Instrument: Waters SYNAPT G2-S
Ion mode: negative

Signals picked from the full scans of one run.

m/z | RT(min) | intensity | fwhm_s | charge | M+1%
293.149 | 6.28 | 1.5e3 | 20 | - | -
528.287 | 6.28 | 1.4e3 | 41 | - | -
548.304 | 6.28 | 1.1e3 | 37 | - | -
423.164 | 6.28 | 1.1e3 | 45 | - | -
433.149 | 6.28 | 7.4e2 | 20 | - | -
493.206 | 6.28 | 3.7e2 | 20 | - | -
247.073 | 6.36 | 1.1e3 | 17 | - | -
640.178 | 6.36 | 9.4e2 | 20 | - | -
473.200 | 6.36 | 8.5e2 | 49 | - | -
355.174 | 6.36 | 4.1e2 | 20 | - | -
397.185 | 6.42 | 1.3e3 | 17 | - | -
297.170 | 6.42 | 1.1e3 | 32 | - | -
503.248 | 6.42 | 8.7e2 | 49 | - | -
471.220 | 6.42 | 8.5e2 | 69 | - | -
525.230 | 6.42 | 8.1e2 | 32 | - | -
299.149 | 6.42 | 7.4e2 | 32 | - | -
465.172 | 6.42 | 5.4e2 | 32 | - | -
213.149 | 6.50 | 1.5e3 | 32 | - | -
501.232 | 6.50 | 1.2e3 | 41 | - | -
359.169 | 6.50 | 1.1e3 | 29 | - | -
469.168 | 6.50 | 1.0e3 | 29 | - | -
374.163 | 6.50 | 6.1e2 | 41 | - | -
362.164 | 6.50 | 5.8e2 | 29 | - | -
267.159 | 6.56 | 1.3e3 | 62 | - | -
311.148 | 6.56 | 1.3e3 | 29 | - | -
131.035 | 6.56 | 1.2e3 | 34 | - | -
157.014 | 6.56 | 1.1e3 | 34 | - | -
523.215 | 6.56 | 1.1e3 | 24 | - | -
533.292 | 6.56 | 1.0e3 | 29 | - | -
325.165 | 6.56 | 8.8e2 | 29 | - | -
487.217 | 6.56 | 6.5e2 | 52 | - | -
329.195 | 6.56 | 6.4e2 | 69 | - | -
485.198 | 6.56 | 3.8e2 | 41 | - | -
629.349 | 6.64 | 1.2e3 | 20 | - | -
387.237 | 6.64 | 1.0e3 | 32 | - | -
309.170 | 6.64 | 6.7e2 | 49 | - | -
385.221 | 6.64 | 4.7e2 | 20 | - | -
405.210 | 6.70 | 1.5e3 | 20 | - | -
313.164 | 6.70 | 1.4e3 | 37 | - | -
531.277 | 6.70 | 9.8e2 | 45 | - | -
485.235 | 6.70 | 9.1e2 | 65 | - | -
389.214 | 6.70 | 7.1e2 | 49 | - | -
237.149 | 6.70 | 6.1e2 | 57 | - | -
362.200 | 6.70 | 5.5e2 | 24 | - | -
552.245 | 6.76 | 9.1e2 | 41 | - | -
373.185 | 6.76 | 7.9e2 | 54 | - | -
444.193 | 6.76 | 5.9e2 | 54 | - | -
321.169 | 6.84 | 1.5e3 | 13 | - | -
519.313 | 6.84 | 1.2e3 | 25 | - | -
285.170 | 6.84 | 1.2e3 | 54 | - | -
499.251 | 6.84 | 8.6e2 | 52 | - | -
475.251 | 6.84 | 7.9e2 | 54 | - | -
403.233 | 6.84 | 6.9e2 | 17 | - | -
485.271 | 6.84 | 5.8e2 | 52 | - | -
501.267 | 6.84 | 5.4e2 | 44 | - | -
343.211 | 6.84 | 5.4e2 | 74 | - | -
507.259 | 6.90 | 1.4e3 | 29 | - | -
402.192 | 6.90 | 9.7e2 | 20 | - | -
351.216 | 6.90 | 9.3e2 | 33 | - | -
441.247 | 6.90 | 7.6e2 | 57 | - | -
325.200 | 6.90 | 7.3e2 | 41 | - | -
390.193 | 6.90 | 5.9e2 | 37 | - | -
327.179 | 6.90 | 5.9e2 | 25 | - | -
376.178 | 6.98 | 1.3e3 | 32 | - | -
341.196 | 7.04 | 9.6e2 | 29 | - | -
472.232 | 7.04 | 8.3e2 | 25 | - | -
489.230 | 7.04 | 7.6e2 | 20 | - | -
417.248 | 7.04 | 6.5e2 | 40 | - | -
399.201 | 7.04 | 6.3e2 | 81 | - | -
363.178 | 7.04 | 5.4e2 | 37 | - | -
517.297 | 7.12 | 1.0e3 | 44 | - | -
495.257 | 7.12 | 8.1e2 | 82 | - | -
543.277 | 7.12 | 6.5e2 | 25 | - | -
327.217 | 7.12 | 5.2e2 | 42 | - | -
479.261 | 7.12 | 3.8e2 | 53 | - | -
457.166 | 7.18 | 1.4e3 | 20 | - | -
457.241 | 7.18 | 1.2e3 | 28 | - | -
353.198 | 7.18 | 1.1e3 | 32 | - | -
433.241 | 7.18 | 8.3e2 | 28 | - | -
419.263 | 7.18 | 7.7e2 | 25 | - | -
239.075 | 7.18 | 7.7e2 | 25 | - | -
439.231 | 7.18 | 4.1e2 | 37 | - | -
345.190 | 7.24 | 1.5e3 | 33 | - | -
280.621 | 7.24 | 1.5e3 | 32 | - | -
323.184 | 7.24 | 7.5e2 | 40 | - | -
467.226 | 7.24 | 7.0e2 | 52 | - | -
195.138 | 7.24 | 6.7e2 | 40 | - | -
429.247 | 7.24 | 5.7e2 | 28 | - | -
313.201 | 7.24 | 5.2e2 | 53 | - | -
539.283 | 7.24 | 5.1e2 | 28 | - | -
246.064 | 7.24 | 4.7e2 | 48 | - | -
453.247 | 7.24 | 3.8e2 | 20 | - | -
410.197 | 7.32 | 1.5e3 | 28 | - | -
357.190 | 7.32 | 1.3e3 | 20 | - | -
185.118 | 7.32 | 1.2e3 | 28 | - | -
347.170 | 7.32 | 1.1e3 | 28 | - | -
353.232 | 7.32 | 9.3e2 | 25 | - | -
503.320 | 7.32 | 8.8e2 | 40 | - | -
447.221 | 7.32 | 8.2e2 | 24 | - | -
279.158 | 7.32 | 5.6e2 | 85 | - | -
